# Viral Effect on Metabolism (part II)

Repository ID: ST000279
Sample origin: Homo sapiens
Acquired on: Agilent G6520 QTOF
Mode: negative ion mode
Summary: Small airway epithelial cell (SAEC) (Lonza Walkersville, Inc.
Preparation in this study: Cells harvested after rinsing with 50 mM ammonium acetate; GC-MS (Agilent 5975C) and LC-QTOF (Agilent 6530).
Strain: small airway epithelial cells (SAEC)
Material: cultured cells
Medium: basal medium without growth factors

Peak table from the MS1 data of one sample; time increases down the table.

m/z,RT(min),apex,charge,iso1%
407.276,32.43,1.1e3,-,-
155.949,32.47,1.2e3,-,-
325.184,32.47,1.2e3,-,-
307.010,32.52,1.5e3,-,-
344.993,32.53,1.2e3,-,-
334.143,32.53,1.1e3,-,-
605.997,32.53,9.9e2,-,-
220.068,32.57,1.0e3,-,-
248.047,32.62,1.6e3,-,-
262.073,32.62,1.4e3,-,-
155.947,32.62,1.3e3,-,-
194.938,32.63,1.6e3,-,-
230.990,32.65,2.8e3,-,-
255.027,32.65,1.8e3,-,-
352.037,32.72,1.0e3,-,-
194.056,32.73,1.1e3,-,-
969.008,32.73,1.0e3,-,-
345.090,32.75,1.4e3,-,-
365.109,32.77,1.7e3,-,-
194.935,32.78,1.5e3,-,-
269.244,32.78,1.1e3,-,-
263.045,32.83,2.3e3,-,-
448.263,32.85,1.0e3,-,-
344.994,32.88,1.2e3,-,-
271.020,32.92,1.4e3,-,-
156.952,32.93,1.2e3,-,-
275.105,32.95,2.2e3,-,-
581.367,32.97,1.6e3,-,-
269.245,32.97,1.0e3,-,-
263.042,33.00,2.5e3,-,-
316.062,33.00,1.3e3,-,-
262.075,33.08,1.3e3,-,-
255.027,33.12,1.9e3,-,-
365.109,33.12,1.1e3,-,-
263.102,33.13,1.1e3,-,-
230.992,33.15,2.5e3,-,-
248.053,33.15,1.6e3,-,-
234.048,33.18,1.4e3,-,-
291.101,33.23,1.5e3,-,-
312.988,33.28,1.6e3,-,-
327.015,33.32,2.2e3,-,-
530.965,33.32,1.0e3,-,-
430.975,33.33,1.4e3,-,-
341.029,33.35,1.7e3,-,-
325.184,33.35,1.3e3,-,-
311.168,33.37,1.2e3,-,-
263.041,33.38,2.3e3,-,-
311.170,33.38,1.0e3,-,-
276.049,33.40,1.2e3,-,-
334.140,33.40,1.1e3,-,-
344.992,33.42,1.2e3,-,-
165.021,33.47,1.5e3,-,-
345.088,33.58,1.8e3,-,-
307.014,33.62,1.4e3,-,-
365.110,33.63,1.3e3,-,-
234.046,33.63,1.2e3,-,-
292.891,33.65,1.1e3,-,-
210.926,33.68,1.6e3,-,-
365.262,33.68,1.2e3,-,-
334.144,33.73,1.1e3,-,-
253.217,33.77,2.3e3,-,-
286.046,33.78,1.0e3,-,-
183.007,33.80,1.2e3,-,-
248.052,33.82,1.4e3,-,-
288.909,33.83,1.2e3,-,-
269.247,33.83,1.1e3,-,-
225.082,33.85,1.7e3,-,-
188.939,33.85,1.2e3,-,-
345.089,33.87,1.5e3,-,-
269.043,33.87,1.1e3,-,-
344.990,33.88,1.5e3,-,-
194.985,33.90,1.2e3,-,-
125.007,33.90,1.0e3,-,-
263.043,33.92,2.3e3,-,-
276.048,33.95,1.1e3,-,-
352.036,33.95,1.1e3,-,-
213.186,33.98,1.0e3,-,-
230.990,34.02,3.1e3,-,-
194.938,34.02,1.5e3,-,-
316.061,34.05,1.1e3,-,-
448.262,34.07,1.0e3,-,-
480.965,34.08,1.2e3,-,-
352.854,34.12,9.8e2,-,-
174.956,34.17,1.6e3,-,-
432.262,34.17,1.2e3,-,-
312.987,34.18,1.1e3,-,-
156.953,34.20,1.1e3,-,-
210.924,34.22,1.4e3,-,-
194.058,34.23,1.0e3,-,-
248.049,34.25,1.6e3,-,-
196.996,34.25,1.2e3,-,-
271.018,34.27,1.3e3,-,-
325.183,34.27,1.2e3,-,-
263.101,34.27,1.0e3,-,-
347.008,34.33,1.3e3,-,-
194.935,34.33,1.3e3,-,-
188.940,34.35,1.2e3,-,-
291.101,34.40,1.4e3,-,-
237.091,34.40,1.2e3,-,-
286.048,34.40,9.9e2,-,-
234.046,34.42,1.4e3,-,-
281.248,34.43,3.4e3,1,21
241.217,34.43,3.3e3,-,-
119.136,34.43,2.3e3,-,-
263.042,34.43,2.3e3,-,-
311.167,34.43,2.1e3,-,-
269.247,34.43,1.7e3,-,-
325.184,34.43,1.7e3,-,-
279.232,34.43,1.4e3,-,-
339.200,34.43,1.3e3,-,-
727.994,34.43,1.2e3,-,-
255.377,34.43,1.2e3,-,-
365.265,34.43,1.1e3,-,-
1031.983,34.43,1.0e3,-,-
183.008,34.48,1.0e3,-,-
188.938,34.50,1.2e3,-,-
194.056,34.50,1.0e3,-,-
330.983,34.52,2.4e3,-,-
156.949,34.53,1.1e3,-,-
248.048,34.58,1.4e3,-,-
271.019,34.58,1.1e3,-,-
432.260,34.63,1.2e3,-,-
271.014,34.67,1.5e3,-,-
407.273,34.70,9.9e2,-,-
347.013,34.73,1.0e3,-,-
286.102,34.78,2.0e3,-,-
194.058,34.78,1.0e3,-,-
176.983,34.80,1.0e3,-,-
253.218,34.87,1.7e3,-,-
225.081,34.87,1.5e3,-,-
194.055,34.87,1.1e3,-,-
263.042,34.92,2.2e3,-,-
